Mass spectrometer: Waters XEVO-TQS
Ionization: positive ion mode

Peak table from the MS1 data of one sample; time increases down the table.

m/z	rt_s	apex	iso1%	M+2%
198.940	396	4.1e6	-	-
226.270	396	3.8e6	-	-
475.890	396	3.6e6	-	-
96.980	396	3.2e6	-	-
474.994	397	1.1e7	-	-
475.186	397	9.4e6	-	-
475.058	397	9.3e6	-	-
474.802	397	9.2e6	-	-
475.122	397	9.2e6	-	-
474.930	397	8.8e6	-	-
454.640	397	8.7e6	-	-
474.866	397	8.7e6	-	-
474.738	397	8.1e6	-	-
475.250	397	7.6e6	-	-
475.314	397	7.3e6	-	-
475.378	397	6.9e6	-	-
475.506	397	6.5e6	-	-
475.442	397	5.2e6	-	-
454.768	397	5.1e6	-	-
161.625	397	4.6e6	-	-
165.721	397	4.0e6	-	-
181.851	397	3.7e6	-	-
452.464	398	1.2e7	-	-
454.576	398	8.2e6	-	-
454.704	398	7.2e6	-	-
388.075	398	4.0e6	-	-
55.696	398	3.8e6	-	-
455.280	398	3.6e6	-	-
198.748	398	3.4e6	-	-
225.822	399	5.5e6	-	-
55.760	399	3.7e6	-	-
622.206	400	1.2e7	-	-
621.758	400	1.2e7	-	-
621.822	400	1.2e7	-	-
622.270	400	1.2e7	-	-
622.334	400	1.1e7	-	-
622.398	400	1.1e7	-	-
157.081	400	7.9e6	-	-
622.526	400	7.4e6	-	-
622.462	400	7.1e6	-	-
227.358	400	5.2e6	-	-
167.065	400	5.1e6	-	-
400.172	400	5.0e6	-	-
225.758	400	4.8e6	-	-
172.634	400	3.9e6	-	-
399.788	400	3.9e6	-	-
97.940	400	3.9e6	-	-
621.630	401	9.3e6	-	-
149.976	401	5.0e6	-	-
56.144	401	4.2e6	-	-
225.566	401	3.9e6	-	-
157.145	402	6.1e6	-	-
167.129	402	5.5e6	-	-
149.784	402	5.0e6	-	-
166.873	402	4.9e6	-	-
140.375	402	4.1e6	-	-
158.617	402	3.8e6	-	-
156.697	403	6.8e6	-	-
172.698	403	5.0e6	-	-
150.168	403	4.8e6	-	-
86.803	403	4.7e6	-	-
193.884	403	4.7e6	-	-
173.338	403	4.4e6	-	-
86.931	403	4.0e6	-	-
156.761	404	9.4e6	-	-
330.919	404	4.1e6	-	-
284.963	404	4.0e6	-	-
188.891	405	7.4e6	-	-
225.822	405	7.0e6	-	-
188.571	405	5.4e6	-	-
219.102	405	5.0e6	-	-
443.568	405	4.5e6	-	-
284.899	405	3.6e6	-	-
162.137	405	3.3e6	-	-
156.889	406	7.1e6	-	-
225.950	407	6.5e6	-	-
226.014	407	5.9e6	-	-
225.694	407	5.6e6	-	-
225.630	407	4.4e6	-	-
128.022	408	8.9e6	-	-
226.270	408	5.2e6	-	-
226.078	408	4.9e6	-	-
156.633	409	7.6e6	-	-
56.016	409	5.5e6	-	-
666.561	409	5.4e6	-	-
226.206	409	5.4e6	-	-
157.593	409	3.7e6	-	-
665.729	410	1.2e7	-	-
665.985	410	1.2e7	-	-
666.049	410	1.2e7	-	-
666.305	410	1.0e7	-	-
666.369	410	1.0e7	-	-
666.433	410	8.0e6	-	-
666.497	410	7.7e6	-	-
225.886	410	6.6e6	-	-
226.142	410	6.1e6	-	-
666.753	410	6.1e6	-	-
401.004	410	5.6e6	-	-
158.873	410	5.5e6	-	-
279.010	410	5.3e6	-	-
